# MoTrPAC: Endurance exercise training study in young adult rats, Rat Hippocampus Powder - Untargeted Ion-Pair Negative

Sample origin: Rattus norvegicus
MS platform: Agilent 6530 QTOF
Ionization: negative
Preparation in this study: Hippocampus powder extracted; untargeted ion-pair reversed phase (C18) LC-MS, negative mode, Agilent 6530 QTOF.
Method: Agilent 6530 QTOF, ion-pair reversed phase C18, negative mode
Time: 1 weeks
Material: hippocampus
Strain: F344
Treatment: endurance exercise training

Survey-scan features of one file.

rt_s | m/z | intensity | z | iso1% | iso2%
540 | 996.174 | 1.4e3 | 1 | 66 | -
540 | 734.069 | 1.2e3 | - | - | -
541 | 844.358 | 2.7e3 | 1 | 50 | 27
541 | 650.099 | 2.7e3 | 1 | 63 | -
541 | 974.204 | 2.0e3 | - | - | -
541 | 1118.307 | 1.7e3 | - | - | -
541 | 802.310 | 1.2e3 | - | - | -
541 | 318.093 | 1.0e3 | - | - | -
543 | 667.064 | 2.7e3 | 1 | 42 | 67
543 | 939.202 | 1.8e3 | - | - | -
543 | 950.190 | 1.5e3 | 1 | 53 | -
543 | 1090.750 | 1.4e3 | 2 | 106 | -
543 | 756.053 | 1.0e3 | - | - | -
544 | 261.073 | 3.6e3 | - | - | -
544 | 712.070 | 2.4e3 | 1 | 71 | -
544 | 652.170 | 1.8e3 | 1 | 43 | -
544 | 731.102 | 1.7e3 | - | - | -
544 | 753.082 | 1.5e3 | 1 | 42 | -
544 | 928.212 | 1.3e3 | 2 | 91 | -
544 | 1101.742 | 1.2e3 | 1 | 59 | -
544 | 948.171 | 1.2e3 | - | - | -
544 | 947.184 | 1.1e3 | - | - | -
545 | 671.077 | 2.2e3 | 1 | 44 | 25
545 | 881.191 | 1.8e3 | - | - | -
545 | 275.088 | 1.3e3 | - | - | -
545 | 739.024 | 1.1e3 | - | - | -
546 | 247.058 | 2.0e3 | - | - | -
546 | 895.205 | 1.3e3 | 1 | 44 | -
547 | 773.197 | 1.7e3 | 1 | 38 | -
547 | 1007.239 | 1.0e3 | - | - | -
548 | 903.172 | 1.2e3 | 1 | 54 | -
549 | 1097.253 | 3.3e3 | 1 | 52 | 48
549 | 117.020 | 3.1e3 | - | - | -
549 | 1119.235 | 3.0e3 | 1 | 49 | 49
549 | 507.084 | 1.8e3 | - | - | -
549 | 1141.216 | 1.3e3 | - | - | -
550 | 1038.021 | 4.9e3 | 1 | 22 | -
551 | 397.036 | 2.5e3 | - | - | -
551 | 1148.220 | 1.2e3 | 1 | 59 | -
552 | 279.010 | 3.0e3 | - | - | -
553 | 822.181 | 4.5e3 | 1 | 30 | -
553 | 564.063 | 1.5e3 | - | - | -
553 | 621.047 | 1.1e3 | - | - | -
554 | 844.161 | 2.3e3 | - | - | -
554 | 557.092 | 1.7e3 | - | - | -
554 | 1055.197 | 1.5e3 | - | - | -
555 | 769.089 | 1.8e3 | - | - | -
555 | 866.142 | 1.5e3 | - | - | -
555 | 768.129 | 1.5e3 | - | - | -
555 | 791.073 | 1.1e3 | - | - | -
556 | 824.177 | 3.5e3 | - | - | -
556 | 236.024 | 2.4e3 | - | - | -
556 | 1057.188 | 1.8e3 | - | - | -
556 | 1079.179 | 1.4e3 | - | - | -
556 | 882.109 | 1.0e3 | - | - | -
557 | 868.140 | 2.7e3 | 1 | 31 | -
557 | 931.135 | 1.6e3 | - | - | -
557 | 953.115 | 1.4e3 | - | - | -
557 | 558.064 | 1.2e3 | - | - | -
558 | 61.989 | 4.5e3 | - | - | -
558 | 720.100 | 3.5e3 | 1 | 27 | -
558 | 837.089 | 3.5e3 | - | - | -
558 | 717.125 | 2.3e3 | - | - | -
558 | 815.108 | 2.2e3 | - | - | -
558 | 783.092 | 2.1e3 | - | - | -
558 | 714.087 | 1.9e3 | - | - | -
558 | 960.203 | 1.8e3 | - | - | -
558 | 982.186 | 1.8e3 | - | - | -
558 | 859.070 | 1.7e3 | - | - | -
558 | 711.104 | 1.6e3 | - | - | -
558 | 322.045 | 1.5e3 | - | - | -
558 | 404.150 | 1.4e3 | - | - | -
558 | 951.133 | 1.4e3 | - | - | -
558 | 805.079 | 1.4e3 | - | - | -
558 | 890.051 | 1.1e3 | - | - | -
559 | 711.032 | 4.0e3 | - | - | -
559 | 798.064 | 2.2e3 | 1 | 50 | -
559 | 648.035 | 1.9e3 | - | - | -
559 | 973.113 | 1.7e3 | - | - | -
559 | 663.014 | 1.7e3 | - | - | -
559 | 820.048 | 1.2e3 | - | - | -
560 | 672.007 | 4.2e3 | - | - | -
560 | 669.034 | 2.5e3 | - | - | -
560 | 650.026 | 1.6e3 | - | - | -
560 | 603.001 | 1.1e3 | - | - | -
561 | 1175.067 | 4.8e3 | 1 | 49 | 19
561 | 133.014 | 3.5e3 | - | - | -
561 | 1197.055 | 1.8e3 | 1 | 46 | -
561 | 1191.036 | 1.4e3 | - | - | -
561 | 1169.052 | 1.0e3 | - | - | -
562 | 1054.018 | 1.9e3 | - | - | -
562 | 912.112 | 1.3e3 | - | - | -
563 | 981.085 | 3.7e3 | 1 | 37 | -
563 | 330.044 | 3.0e3 | - | - | -
563 | 664.972 | 2.2e3 | - | - | -
563 | 823.081 | 1.8e3 | 1 | 28 | -
563 | 1177.197 | 1.7e3 | 1 | 56 | -
563 | 810.164 | 1.4e3 | - | - | -
563 | 1010.079 | 1.3e3 | - | - | -
565 | 778.046 | 2.4e3 | - | - | -
565 | 841.054 | 1.7e3 | 1 | 44 | -
565 | 837.041 | 1.4e3 | - | - | -
565 | 1142.118 | 1.1e3 | 1 | 56 | -
565 | 644.028 | 1.0e3 | - | - | -
566 | 819.072 | 3.9e3 | 1 | 38 | -
566 | 800.032 | 1.3e3 | - | - | -
566 | 726.034 | 1.1e3 | - | - | -
567 | 994.116 | 2.8e3 | 1 | 41 | -
567 | 1016.098 | 2.1e3 | 1 | 44 | 21
567 | 764.091 | 1.6e3 | - | - | -
567 | 890.133 | 1.2e3 | - | - | -
568 | 931.161 | 2.7e3 | - | - | -
568 | 742.116 | 2.2e3 | 1 | 27 | -
568 | 755.109 | 2.1e3 | - | - | -
568 | 953.136 | 2.0e3 | 1 | 74 | 31
568 | 1038.083 | 1.8e3 | 1 | 44 | -
568 | 975.107 | 1.5e3 | - | - | -
568 | 665.098 | 1.2e3 | - | - | -
569 | 580.056 | 2.3e3 | 1 | 34 | 54
569 | 732.066 | 1.5e3 | 1 | 26 | -
569 | 284.089 | 1.4e3 | - | - | -
569 | 1044.091 | 1.2e3 | 1 | 69 | -
570 | 521.105 | 3.9e3 | 1 | 30 | -
570 | 499.129 | 3.5e3 | - | - | -
570 | 507.140 | 2.2e3 | 1 | 40 | -
570 | 477.147 | 1.4e3 | - | - | -
570 | 546.107 | 1.4e3 | 1 | 46 | -
571 | 387.043 | 3.2e3 | - | - | -
571 | 130.052 | 2.1e3 | - | - | -
571 | 543.086 | 2.0e3 | - | - | -
571 | 740.116 | 1.8e3 | 1 | 36 | -
571 | 718.142 | 1.5e3 | - | - | -
571 | 602.039 | 1.4e3 | - | - | -
571 | 645.097 | 1.3e3 | - | - | -
571 | 481.051 | 1.3e3 | - | - | -
571 | 505.063 | 1.3e3 | - | - | -
571 | 702.090 | 1.1e3 | - | - | -
571 | 615.086 | 1.1e3 | - | - | -
572 | 1028.106 | 4.1e3 | 1 | 32 | 13
572 | 905.131 | 2.1e3 | 1 | 48 | -
572 | 1026.098 | 1.7e3 | 1 | 38 | -
572 | 915.170 | 1.5e3 | - | - | -
572 | 998.106 | 1.5e3 | - | - | -
572 | 759.115 | 1.3e3 | - | - | -
572 | 937.145 | 1.3e3 | - | - | -
572 | 1124.140 | 1.3e3 | - | - | -
572 | 907.069 | 1.3e3 | - | - | -
572 | 409.023 | 1.1e3 | - | - | -
572 | 742.042 | 1.1e3 | 1 | 39 | -
572 | 491.030 | 1.1e3 | - | - | -
573 | 1004.115 | 4.1e3 | 1 | 42 | -
573 | 708.104 | 3.2e3 | 1 | 20 | -
573 | 1051.946 | 3.2e3 | - | - | -
573 | 1041.047 | 3.1e3 | - | - | -
573 | 1000.108 | 3.1e3 | 1 | 47 | 19
573 | 88.041 | 2.1e3 | - | - | -
573 | 612.064 | 2.0e3 | 1 | 44 | -
573 | 976.115 | 1.7e3 | - | - | -
573 | 435.118 | 1.6e3 | - | - | -
573 | 1020.085 | 1.4e3 | 1 | 64 | -
573 | 710.041 | 1.1e3 | - | - | -
574 | 415.034 | 3.3e3 | 1 | 12 | -
574 | 653.080 | 2.3e3 | - | - | -
574 | 1177.154 | 2.3e3 | 1 | 54 | -
574 | 629.100 | 1.6e3 | - | - | -
574 | 450.032 | 1.6e3 | - | - | -
574 | 273.966 | 1.3e3 | - | - | -
575 | 456.049 | 3.9e3 | - | - | -
575 | 610.057 | 1.7e3 | - | - | -
575 | 675.061 | 1.6e3 | - | - | -
575 | 415.096 | 1.5e3 | - | - | -
575 | 633.125 | 1.3e3 | 1 | 52 | -
575 | 673.053 | 1.2e3 | - | - | -
575 | 697.043 | 1.1e3 | - | - | -
576 | 478.032 | 1.6e3 | - | - | -
576 | 259.019 | 1.5e3 | - | - | -
577 | 777.076 | 4.8e3 | 1 | 33 | -
577 | 1147.144 | 2.4e3 | 1 | 56 | -
577 | 1169.126 | 2.4e3 | - | - | -
577 | 974.107 | 2.2e3 | - | - | -
577 | 996.086 | 1.9e3 | - | - | -
577 | 1191.102 | 1.8e3 | 1 | 37 | -
577 | 392.114 | 1.8e3 | - | - | -
577 | 618.087 | 1.3e3 | - | - | -
577 | 1171.138 | 1.3e3 | - | - | -
577 | 1193.116 | 1.0e3 | - | - | -
578 | 662.047 | 3.0e3 | - | - | -
578 | 659.112 | 2.2e3 | - | - | -
578 | 1177.070 | 2.0e3 | - | - | -
578 | 961.085 | 1.7e3 | - | - | -
578 | 862.052 | 1.5e3 | - | - | -
578 | 927.109 | 1.4e3 | - | - | -
578 | 744.057 | 1.1e3 | - | - | -
578 | 1170.208 | 1.0e3 | - | - | -
579 | 1084.090 | 4.0e3 | 1 | 35 | 20
579 | 1155.089 | 2.3e3 | 1 | 34 | 29
579 | 810.052 | 2.3e3 | - | - | -
579 | 1106.072 | 2.1e3 | 1 | 65 | -
579 | 709.032 | 1.9e3 | - | - | -
579 | 878.052 | 1.8e3 | - | - | -
579 | 963.152 | 1.8e3 | - | - | -
579 | 928.105 | 1.5e3 | - | - | -
579 | 576.074 | 1.2e3 | - | - | -
579 | 659.013 | 1.2e3 | - | - | -
580 | 856.070 | 4.3e3 | 1 | 33 | -
580 | 788.067 | 4.2e3 | 1 | 37 | -
580 | 682.128 | 2.9e3 | 1 | 41 | -
580 | 917.127 | 1.3e3 | - | - | -
580 | 941.097 | 1.2e3 | - | - | -
580 | 750.003 | 1.1e3 | - | - | -
581 | 718.040 | 3.1e3 | 1 | 35 | -
581 | 968.046 | 2.6e3 | - | - | -
581 | 1067.035 | 2.1e3 | 1 | 50 | -
581 | 740.025 | 1.7e3 | - | - | -
581 | 939.107 | 1.6e3 | - | - | -
581 | 591.093 | 1.6e3 | - | - | -
581 | 1039.034 | 1.6e3 | - | - | -
581 | 275.017 | 1.4e3 | - | - | -
581 | 1061.025 | 1.2e3 | 1 | 101 | -
581 | 990.025 | 1.2e3 | - | - | -
582 | 1130.073 | 3.9e3 | - | - | -
582 | 526.995 | 3.7e3 | - | - | -
582 | 207.015 | 3.1e3 | - | - | -
582 | 548.976 | 2.2e3 | - | - | -
582 | 1152.054 | 2.0e3 | - | - | -
582 | 801.078 | 1.8e3 | - | - | -
582 | 135.029 | 1.7e3 | - | - | -
582 | 138.971 | 1.6e3 | - | - | -
582 | 672.019 | 1.5e3 | - | - | -
582 | 639.045 | 1.3e3 | - | - | -
582 | 661.026 | 1.3e3 | - | - | -
582 | 823.059 | 1.3e3 | - | - | -
582 | 358.053 | 1.0e3 | - | - | -
583 | 962.067 | 4.2e3 | 1 | 39 | -
583 | 463.999 | 3.6e3 | 1 | 17 | -
583 | 678.095 | 2.9e3 | 1 | 29 | -
583 | 424.976 | 1.2e3 | - | - | -
583 | 1006.029 | 1.2e3 | - | - | -
583 | 1054.169 | 1.0e3 | - | - | -
584 | 929.006 | 4.2e3 | 1 | 30 | 19
584 | 628.010 | 2.7e3 | - | - | -
584 | 649.991 | 2.3e3 | - | - | -
584 | 184.986 | 2.1e3 | - | - | -
584 | 889.982 | 2.0e3 | - | - | -
584 | 146.967 | 1.5e3 | - | - | -
584 | 950.989 | 1.2e3 | - | - | -
584 | 828.981 | 1.0e3 | - | - | -
585 | 504.077 | 4.4e3 | 1 | 29 | -
585 | 370.980 | 1.5e3 | - | - | -
585 | 1114.999 | 1.3e3 | 1 | 52 | -
585 | 694.128 | 1.3e3 | - | - | -
586 | 137.038 | 1.7e3 | - | - | -
586 | 369.276 | 1.3e3 | - | - | -
586 | 1168.055 | 1.2e3 | - | - | -
586 | 984.996 | 1.1e3 | - | - | -
587 | 1185.090 | 4.9e3 | 1 | 48 | 23
587 | 827.046 | 2.2e3 | 1 | 27 | -
587 | 282.953 | 2.2e3 | - | - | -
587 | 59.015 | 2.1e3 | - | - | -
587 | 928.062 | 1.8e3 | - | - | -
587 | 561.968 | 1.6e3 | 1 | 38 | -
587 | 529.123 | 1.5e3 | - | - | -
587 | 708.143 | 1.4e3 | - | - | -
587 | 950.042 | 1.2e3 | - | - | -
587 | 678.013 | 1.1e3 | - | - | -
587 | 119.035 | 1.1e3 | - | - | -
588 | 696.144 | 4.4e3 | - | - | -
588 | 306.076 | 3.1e3 | - | - | -
588 | 539.985 | 2.5e3 | - | - | -
588 | 883.999 | 1.7e3 | - | - | -
588 | 357.090 | 1.5e3 | - | - | -
589 | 959.984 | 3.8e3 | 1 | 31 | -
589 | 1040.039 | 1.3e3 | - | - | -
589 | 940.002 | 1.3e3 | - | - | -
590 | 882.035 | 4.1e3 | - | - | -
590 | 1107.142 | 3.4e3 | 1 | 49 | -
590 | 806.049 | 3.0e3 | - | - | -
590 | 904.015 | 2.4e3 | - | - | -
590 | 1129.118 | 1.8e3 | - | - | -
591 | 1104.045 | 2.6e3 | - | - | -
591 | 768.099 | 1.9e3 | - | - | -
591 | 1180.030 | 1.8e3 | - | - | -
591 | 697.147 | 1.4e3 | 1 | 38 | -
591 | 1102.079 | 1.4e3 | - | - | -
591 | 771.077 | 1.3e3 | - | - | -
591 | 540.054 | 1.0e3 | - | - | -
592 | 1048.076 | 4.4e3 | 1 | 37 | -
592 | 436.957 | 3.5e3 | - | - | -
592 | 798.935 | 3.5e3 | - | - | -
592 | 820.916 | 2.2e3 | - | - | -
592 | 1160.912 | 2.0e3 | - | - | -
592 | 641.205 | 2.0e3 | - | - | -
592 | 847.137 | 1.2e3 | - | - | -
592 | 662.105 | 1.0e3 | - | - | -
592 | 1002.097 | 1.0e3 | - | - | -
593 | 523.990 | 4.7e3 | - | - | -
593 | 782.016 | 3.7e3 | 1 | 27 | -
593 | 722.950 | 3.4e3 | 1 | 28 | -
593 | 885.968 | 2.7e3 | 1 | 32 | 17
593 | 1169.093 | 2.0e3 | 1 | 46 | -
593 | 1135.108 | 1.6e3 | - | - | -
593 | 1042.053 | 1.5e3 | 1 | 54 | -
593 | 360.972 | 1.3e3 | - | - | -
593 | 934.056 | 1.3e3 | - | - | -
593 | 545.973 | 1.2e3 | - | - | -
593 | 863.984 | 1.1e3 | - | - | -
594 | 685.005 | 1.8e3 | - | - | -
594 | 1056.932 | 1.4e3 | - | - | -
594 | 1084.930 | 1.3e3 | - | - | -
594 | 686.051 | 1.3e3 | - | - | -
594 | 999.232 | 1.2e3 | - | - | -
594 | 716.936 | 1.2e3 | - | - | -
594 | 1158.925 | 1.1e3 | - | - | -
595 | 1143.971 | 3.5e3 | 1 | 30 | -
595 | 720.011 | 3.3e3 | 1 | 25 | -
595 | 441.041 | 2.5e3 | - | - | -
595 | 912.075 | 1.9e3 | 1 | 45 | -
595 | 1021.080 | 1.8e3 | - | - | -
596 | 999.110 | 4.7e3 | 1 | 31 | -
596 | 681.073 | 4.7e3 | 1 | 23 | -
596 | 781.037 | 3.6e3 | - | - | -
596 | 1136.026 | 3.1e3 | 1 | 42 | -
596 | 868.069 | 2.9e3 | - | - | -
596 | 803.974 | 2.4e3 | 1 | 31 | -
596 | 869.049 | 2.3e3 | 1 | 37 | -
596 | 772.037 | 2.3e3 | - | - | -
596 | 1171.970 | 2.2e3 | 1 | 33 | -
596 | 905.964 | 2.2e3 | - | - | -
596 | 1108.102 | 1.9e3 | - | - | -
596 | 739.007 | 1.8e3 | - | - | -
596 | 542.069 | 1.2e3 | - | - | -
597 | 1158.008 | 4.4e3 | 1 | 36 | -
597 | 369.000 | 3.0e3 | - | - | -
597 | 532.982 | 2.3e3 | - | - | -
597 | 1070.974 | 2.2e3 | - | - | -
597 | 730.977 | 2.2e3 | - | - | -
597 | 831.963 | 1.9e3 | - | - | -
597 | 826.039 | 1.4e3 | - | - | -
598 | 1088.003 | 4.0e3 | 1 | 34 | -
598 | 818.010 | 3.5e3 | 1 | 39 | -
598 | 807.046 | 3.1e3 | - | - | -
598 | 693.001 | 3.0e3 | - | - | -
598 | 1022.954 | 1.9e3 | - | - | -
598 | 1179.989 | 1.4e3 | - | - | -
598 | 525.948 | 1.2e3 | - | - | -
598 | 594.061 | 1.1e3 | - | - | -
599 | 1109.985 | 4.6e3 | - | - | -
599 | 780.033 | 4.1e3 | - | - | -
599 | 1197.019 | 3.8e3 | - | - | -
599 | 1175.036 | 3.5e3 | 1 | 41 | -
599 | 530.008 | 3.1e3 | 1 | 24 | -
599 | 918.996 | 1.8e3 | - | - | -
599 | 682.956 | 1.8e3 | - | - | -
599 | 690.983 | 1.5e3 | - | - | -
599 | 893.899 | 1.5e3 | - | - | -
599 | 1120.025 | 1.5e3 | - | - | -
599 | 839.990 | 1.5e3 | - | - | -
599 | 1142.009 | 1.5e3 | 1 | 48 | -
599 | 773.083 | 1.3e3 | - | - | -
599 | 891.897 | 1.2e3 | - | - | -
599 | 670.960 | 1.2e3 | - | - | -
599 | 978.937 | 1.1e3 | 1 | 86 | -
599 | 982.015 | 1.1e3 | - | - | -
599 | 1112.015 | 1.0e3 | - | - | -
600 | 513.005 | 1.8e3 | - | - | -
600 | 1131.969 | 1.8e3 | - | - | -
600 | 891.012 | 1.7e3 | - | - | -
600 | 552.998 | 1.4e3 | - | - | -
600 | 802.015 | 1.3e3 | - | - | -
600 | 642.963 | 1.2e3 | - | - | -
600 | 683.994 | 1.2e3 | 1 | 34 | -
600 | 791.972 | 1.2e3 | - | - | -
600 | 673.968 | 1.1e3 | - | - | -
601 | 662.011 | 3.2e3 | 1 | 37 | -
601 | 518.085 | 1.6e3 | - | - | -
601 | 320.979 | 1.0e3 | - | - | -
601 | 1132.997 | 1.0e3 | - | - | -
602 | 405.029 | 3.2e3 | 1 | 21 | -
603 | 695.950 | 1.2e3 | - | - | -
603 | 683.215 | 1.2e3 | - | - | -
604 | 662.157 | 3.5e3 | 1 | 33 | -
604 | 674.082 | 1.9e3 | - | - | -
604 | 604.107 | 1.6e3 | - | - | -
604 | 485.102 | 1.5e3 | - | - | -
605 | 605.108 | 1.4e3 | 1 | 48 | -
607 | 916.213 | 1.4e3 | 1 | 39 | -
607 | 803.838 | 1.4e3 | - | - | -
607 | 493.107 | 1.2e3 | - | - | -
609 | 764.556 | 1.1e3 | - | - | -
610 | 888.346 | 1.0e3 | 1 | 33 | -
611 | 761.582 | 1.4e3 | - | - | -
611 | 130.943 | 1.0e3 | - | - | -
612 | 678.985 | 3.2e3 | - | - | -
612 | 527.971 | 1.8e3 | - | - | -
612 | 766.106 | 1.3e3 | - | - | -
612 | 455.097 | 1.1e3 | - | - | -
613 | 700.967 | 2.6e3 | - | - | -
613 | 426.112 | 1.4e3 | - | - | -
613 | 722.950 | 1.3e3 | - | - | -
613 | 845.986 | 1.1e3 | - | - | -
